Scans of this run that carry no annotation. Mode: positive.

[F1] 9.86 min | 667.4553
++++ [> 70 %]	667.4556
+++ [30–70 %]	648.4491
++ [10–30 %]	648.1208 337.1066 325.1957 203.1254
+ [≤ 10 %]	563.3689 648.0925 267.1764 117.0908 447.2943 665.0968 197.1132 186.1210

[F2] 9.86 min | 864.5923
++++ [> 70 %]	864.5966
++ [10–30 %]	862.6211 860.9154 860.5773 861.2667 861.5796 860.2469
+ [≤ 10 %]	365.1376 862.1158 861.9075 843.5822 841.9194 175.1309 99.0814

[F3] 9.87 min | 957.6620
++++ [> 70 %]	957.6619
+++ [30–70 %]	937.1321 679.4578 936.6412 795.5468 87.0438 737.5096 621.4286
++ [10–30 %]	853.5867 447.2934 954.6879 937.6404 563.3798 938.1411

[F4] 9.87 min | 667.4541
++++ [> 70 %]	667.4515
+ [≤ 10 %]	117.0895 648.1074 186.1243 248.1639 648.7825 665.4554 331.2280 175.1360 609.4189 505.3354 337.0962 496.3323 648.4557

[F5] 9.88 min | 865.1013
++++ [> 70 %]	865.1022
+++ [30–70 %]	862.6257
++ [10–30 %]	863.5637 860.9137 861.2538 533.2592 861.5922 593.2800 365.1315 862.1331
+ [≤ 10 %]	863.1194 592.2586 860.5636 255.2269

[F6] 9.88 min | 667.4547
++++ [> 70 %]	667.4521
+ [≤ 10 %]	233.1756 117.0897 99.0830 505.3249 648.1145 389.2620 87.0451 621.4246 563.3685 496.3350 664.4502 244.1635 337.1174

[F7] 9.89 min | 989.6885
++++ [> 70 %]	989.6818
++ [10–30 %]	987.7235 987.2242
+ [≤ 10 %]	960.6770 960.6470 389.2493 987.6611 986.6921 986.2170 365.1335 117.0877 959.6430 960.1616 853.5948

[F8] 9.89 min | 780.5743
++++ [> 70 %]	525.3535 467.3093 438.2906 737.4933 117.0915 389.2520 447.2953 99.0801 621.4190 467.8092 525.8512
+++ [30–70 %]	186.1251 496.8346 583.3915

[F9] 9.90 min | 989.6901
++++ [> 70 %]	989.6851
++ [10–30 %]	987.7220 987.2084 986.6973
+ [≤ 10 %]	117.0906 986.1703 961.1685 853.5917 337.1045 563.3735 680.4594 233.1680 902.1007 737.5043

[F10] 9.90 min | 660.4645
++++ [> 70 %]	657.4388 658.1077 657.7783
+++ [30–70 %]	658.4379 657.0997 81.0306 389.2505 175.1339
++ [10–30 %]	117.0907 244.1609 157.1054 115.0764 447.2891 186.1268

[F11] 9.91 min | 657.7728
++++ [> 70 %]	657.7769
+++ [30–70 %]	247.8296 389.2538
++ [10–30 %]	409.2670 516.3448 117.0873 563.3818 99.0769 656.1248 233.1762 467.8090 345.7339 351.2352 475.2719

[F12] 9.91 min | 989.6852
++++ [> 70 %]	989.6879
++ [10–30 %]	987.2137 987.7140
+ [≤ 10 %]	986.6931 737.4877 679.4671 986.2047 302.2100 795.5472 563.3853 854.5920 853.5848 233.1736 337.1142

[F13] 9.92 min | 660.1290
++++ [> 70 %]	657.4379 658.1111 657.7690
++ [10–30 %]	215.1476 496.3248 81.0310 658.4409 175.1342 447.2909 99.0790 115.0756 525.3544 233.1721 337.1031

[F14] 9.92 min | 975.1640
++++ [> 70 %]	975.1674
++ [10–30 %]	972.6893 117.0923 952.1528
+ [≤ 10 %]	157.1218 87.0434 337.1002 621.4219 911.6183 973.1974 971.6950 533.3196 313.1943 291.2275

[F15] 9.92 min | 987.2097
++++ [> 70 %]	987.2153
++ [10–30 %]	853.5917 563.3682 795.5367 117.0918 175.1329 621.4144 337.1050 504.3196 984.6685 622.4219 901.5975 389.2574 969.6693

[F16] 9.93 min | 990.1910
++++ [> 70 %]	990.1907
++ [10–30 %]	988.6755 987.2038 987.7084
+ [≤ 10 %]	988.2134 737.5151 87.0444 986.6964 853.5792 986.1936 505.3284 563.3722 621.4157 117.0905

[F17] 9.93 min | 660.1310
++++ [> 70 %]	657.4395 657.7814
+++ [30–70 %]	658.1132
++ [10–30 %]	658.4485 438.2860 117.0901 447.2965 175.1318 389.2496 186.1239 621.4106 380.2452 657.1164 247.8271

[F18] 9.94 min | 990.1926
++++ [> 70 %]	990.1901
++ [10–30 %]	988.6794 987.2110 987.7175 988.2163
+ [≤ 10 %]	986.1896 986.7038 795.5516 621.4216 447.2993 737.5023 911.6350 117.0928 389.2491

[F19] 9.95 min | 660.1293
++++ [> 70 %]	657.7800
+++ [30–70 %]	658.1053 657.4527 658.4456 117.0903 447.2920 409.2680
++ [10–30 %]	621.4222 267.1821 467.3124 438.2918 87.0434 380.2473 505.3363

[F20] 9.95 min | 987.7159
++++ [> 70 %]	987.7173
++ [10–30 %]	986.1872 795.5496 679.4645 737.5049 853.5799 902.1036 117.0902 621.4246 99.0795 969.6735 563.3776
+ [≤ 10 %]	680.4627 337.1070

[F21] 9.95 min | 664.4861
++++ [> 70 %]	447.2989 99.0804 186.1237 117.0910 389.2605 505.3359
+++ [30–70 %]	467.3068 175.1344 621.4154 563.3802 525.3521 325.2233 244.1646 409.2704

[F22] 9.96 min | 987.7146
++++ [> 70 %]	987.7112
++ [10–30 %]	621.4161 679.4674 175.1334 795.5472 853.5908 87.0445 986.2123 505.3366 737.5022 563.3861 984.7149
+ [≤ 10 %]	796.5487 738.5250

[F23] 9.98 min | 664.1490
++++ [> 70 %]	117.0909 247.8312 467.3065 447.2920
+++ [30–70 %]	621.4197 186.1254 438.2897 175.1330 267.1772 505.3387 409.2681 215.1471 389.2482 305.8726

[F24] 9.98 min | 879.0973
++++ [> 70 %]	879.0976
++ [10–30 %]	876.1245 876.6157 877.1249 99.0815
+ [≤ 10 %]	875.6040 855.5897 856.5916 876.2823 783.5245 353.2387 766.1634 856.0916 555.3806

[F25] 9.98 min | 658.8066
++++ [> 70 %]	447.2922 99.0796 233.1752 175.1312 247.8301 505.3391 117.0916
+++ [30–70 %]	496.3328 438.2920 273.1887 389.2460 244.1638 409.2640 563.3745

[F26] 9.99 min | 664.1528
++++ [> 70 %]	447.2939 409.2675 467.3082 563.3723 389.2513 267.1777 621.4174 186.1247 117.0915 438.2886 380.2449 99.0792 505.3347 496.3275

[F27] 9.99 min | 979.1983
++++ [> 70 %]	975.1658
+++ [30–70 %]	975.6683 974.6577 87.0440 117.0904 244.1639 302.2083 976.1630 99.0791 186.1264 233.1759 911.6157 737.5068 273.1896

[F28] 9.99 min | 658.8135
++++ [> 70 %]	447.2971 117.0904 389.2533 247.8313 496.3332
+++ [30–70 %]	248.1644 467.3095 81.0306 215.1458 175.1329 505.3400 331.2064 380.2504 157.1233

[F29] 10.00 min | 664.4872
++++ [> 70 %]	447.2925
+++ [30–70 %]	621.4230 305.8724 438.2898 563.3799 505.3343 267.1740 467.3089 87.0432 389.2534 175.1351 117.0910 409.2661 247.8283

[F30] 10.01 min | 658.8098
++++ [> 70 %]	186.1239 117.0909 447.2946 467.8099 438.2877 409.2667 505.3351 467.3085
+++ [30–70 %]	175.1321 380.2503 563.3768 247.8337 81.0311 215.1411

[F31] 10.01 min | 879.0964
++++ [> 70 %]	879.0996
+++ [30–70 %]	876.6191
++ [10–30 %]	876.1152 855.6007 877.1230 157.1196
+ [≤ 10 %]	856.6004 337.1121 876.7033 175.1261 583.4076 874.6054 338.1011 420.2554

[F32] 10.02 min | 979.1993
++++ [> 70 %]	117.0904 273.1868
+++ [30–70 %]	975.6761 175.1310 975.1624 737.5108 621.4150 186.1256 447.2974 87.0441 853.5853 505.3442 974.6517 795.5502

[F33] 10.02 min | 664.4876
++++ [> 70 %]	447.2958 505.3326 389.2487 621.4219
+++ [30–70 %]	247.8310 117.0896 563.3763 409.2676 186.1238 87.0443 99.0802 305.8716 467.8108 438.2909

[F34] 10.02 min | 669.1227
++++ [> 70 %]	667.4554
+ [≤ 10 %]	666.7725 667.1094 669.1267 117.0904 666.1392 247.8295 505.3341 438.2878 447.2940 380.2487 389.2530 621.4142 305.8738

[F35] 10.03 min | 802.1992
++++ [> 70 %]	783.8763 800.5532
+++ [30–70 %]	783.5330 87.0446 667.7901 784.2129
++ [10–30 %]	799.6028 799.5424 205.9368 175.1285 759.5129 784.5389 344.8870 226.9467

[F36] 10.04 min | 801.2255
++++ [> 70 %]	783.8694 801.2220 87.0453
+++ [30–70 %]	783.5375 233.1802 295.8680 797.6241 784.2218 759.5282 784.7748 799.5868 799.5256
++ [10–30 %]	145.0837 443.0643

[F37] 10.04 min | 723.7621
++++ [> 70 %]	667.4582 667.7953
+++ [30–70 %]	668.1278
++ [10–30 %]	685.4313 668.7946 668.4631 337.0946 721.4841
+ [≤ 10 %]	686.4443 667.9408 667.3920 87.0438 430.4714 175.1432

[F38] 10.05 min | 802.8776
++++ [> 70 %]	802.8824
+++ [30–70 %]	801.2339 783.5399
++ [10–30 %]	800.5464 783.8824 800.8863 784.2007 87.0428 784.5358
+ [≤ 10 %]	799.5880 795.5461 81.0338 554.8800 784.9262

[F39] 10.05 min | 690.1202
++++ [> 70 %]	667.7916 667.4561
+++ [30–70 %]	668.1244 687.1339 687.4747
++ [10–30 %]	686.4446 686.8132 668.4516 667.7322
+ [≤ 10 %]	345.1991 688.5457 668.7891 643.4431 190.9091

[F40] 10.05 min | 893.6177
++++ [> 70 %]	893.6165
++ [10–30 %]	891.6525 157.1229 783.8696 841.5814 539.2307 841.9111
+ [≤ 10 %]	784.5482 891.1296 628.0781 389.2507 273.1810 323.1513 203.1260

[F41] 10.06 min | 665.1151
++++ [> 70 %]	117.0904 267.1776 447.2947
+++ [30–70 %]	247.8309 505.3341 621.4174 389.2504 186.1227 325.2186 496.3328 273.1863 467.3081 99.0796 563.3718

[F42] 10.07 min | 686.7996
++++ [> 70 %]	667.7873
+++ [30–70 %]	686.7975 667.4569
++ [10–30 %]	668.4620 668.1111 117.0892
+ [≤ 10 %]	487.3213 684.4429 563.3694 505.3307 157.1234 685.2912 667.7240 679.8017

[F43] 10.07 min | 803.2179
++++ [> 70 %]	803.2236
+++ [30–70 %]	801.2277 800.8992
++ [10–30 %]	783.8737 801.5719 87.0443 783.5394 800.5443 799.2425
+ [≤ 10 %]	784.2131 784.5508 337.1029 801.0818 445.2837

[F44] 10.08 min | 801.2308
++++ [> 70 %]	87.0436 783.5391 783.8781
+++ [30–70 %]	798.9199 799.5766 784.2070 197.1140 101.0940 137.1075 798.5574 244.1610 337.1047 525.3224 782.8157

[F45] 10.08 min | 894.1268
++++ [> 70 %]	894.1292
++ [10–30 %]	891.1439 891.6372 157.1182 890.6086 99.0804 233.1839 385.2480 261.1208 540.2520 87.0453 615.2845 853.5717
+ [≤ 10 %]	229.1389

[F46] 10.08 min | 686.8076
++++ [> 70 %]	686.8018
+++ [30–70 %]	667.7964 667.4531 668.1265
++ [10–30 %]	186.1259 87.0438 337.1021 175.1295 668.8187 389.2458 684.4734
+ [≤ 10 %]	244.1568 409.2659 465.3230

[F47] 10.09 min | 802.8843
++++ [> 70 %]	802.8839
++ [10–30 %]	801.2327 800.8867 783.8798 800.5563 783.5471 87.0430
+ [≤ 10 %]	799.5825 795.5601 799.2405 784.2099 99.0816 337.1038 784.5331

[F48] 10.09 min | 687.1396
++++ [> 70 %]	687.1393 685.4360
+++ [30–70 %]	667.7961 667.4626
++ [10–30 %]	668.4594 286.8669 668.1202 685.1505 684.4767
+ [≤ 10 %]	684.6064 305.8717 564.3878 685.2252 302.2061

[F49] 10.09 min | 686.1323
++++ [> 70 %]	686.1317
+++ [30–70 %]	667.7965 668.1327
++ [10–30 %]	684.4630 337.1056 667.4661 668.4633 117.0909 365.1481 299.2004 683.4295 81.0317 389.2584 307.9624

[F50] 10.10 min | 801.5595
++++ [> 70 %]	87.0454 783.5427 801.5532 784.2148
+++ [30–70 %]	783.8851 337.1007 799.2418 229.1440 233.1757 799.5656 800.0499 799.6444
++ [10–30 %]	402.9272 117.0916

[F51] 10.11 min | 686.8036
++++ [> 70 %]	686.7986
+++ [30–70 %]	667.7928
++ [10–30 %]	667.4556 668.1189
+ [≤ 10 %]	684.8056 684.4749 438.2780 679.4570 683.4429 354.2535 379.7353 351.2287 684.7380 365.1351

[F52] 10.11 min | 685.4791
++++ [> 70 %]	667.4606 175.1328 87.0421 286.8611 389.2456 215.1461 563.3728 683.4324
+++ [30–70 %]	247.8139 667.7878 496.3399 186.1245 668.1301 545.3571

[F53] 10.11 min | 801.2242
++++ [> 70 %]	801.2251
+++ [30–70 %]	87.0442 783.8658 799.5735 783.5449
++ [10–30 %]	744.1761 380.2543 447.2936 798.8941 81.0305 244.1623 467.8019 799.2413 612.4134

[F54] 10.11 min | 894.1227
++++ [> 70 %]	894.1216
++ [10–30 %]	891.1406 892.1364 891.6385 841.9152 87.0428 842.2603 81.0301 337.1093
+ [≤ 10 %]	815.0512 891.7189 175.1397 891.2882 540.2485

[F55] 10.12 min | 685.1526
++++ [> 70 %]	685.1519 667.4456 186.1257 305.8708
+++ [30–70 %]	99.0790 366.1435 117.0913 115.0744 525.3567 367.1429 331.2194 267.1783 621.4257 679.4704

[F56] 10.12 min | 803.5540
++++ [> 70 %]	803.5543
+++ [30–70 %]	801.5637 801.2303 800.5559
++ [10–30 %]	783.8766 783.5437 800.8923 801.9019 337.1022 233.1723 563.3701 799.9122 99.0798 467.3121

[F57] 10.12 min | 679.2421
++++ [> 70 %]	365.1356
+++ [30–70 %]	337.1055
++ [10–30 %]	366.1384 677.1271 677.4094 676.7892 677.4453
+ [≤ 10 %]	338.1074 244.1681 676.4469 573.3621 675.4560 367.1379 99.0803

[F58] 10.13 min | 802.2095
++++ [> 70 %]	802.2134
+++ [30–70 %]	800.5485
++ [10–30 %]	87.0434 799.5923 783.8565 99.0801 783.5454 784.2104
+ [≤ 10 %]	799.2438 798.5468 679.4505 81.0328 467.3055 337.1035

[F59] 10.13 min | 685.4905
++++ [> 70 %]	117.0905 247.8294 679.4643 668.1257
+++ [30–70 %]	563.3821 621.4151 667.4647 325.2208 622.4152 175.1331 667.8068 233.1719 215.1448 235.1720

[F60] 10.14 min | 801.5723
++++ [> 70 %]	801.5734
+++ [30–70 %]	799.5402 783.5490 99.0837 87.0433 798.9021 799.5953 795.5469 799.2386
++ [10–30 %]	783.8695 799.9099 331.2241 438.7937 798.1922

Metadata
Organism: Homo sapiens
Acquired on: maXis
Material: feces
Title: Danone fermentation study
Accession: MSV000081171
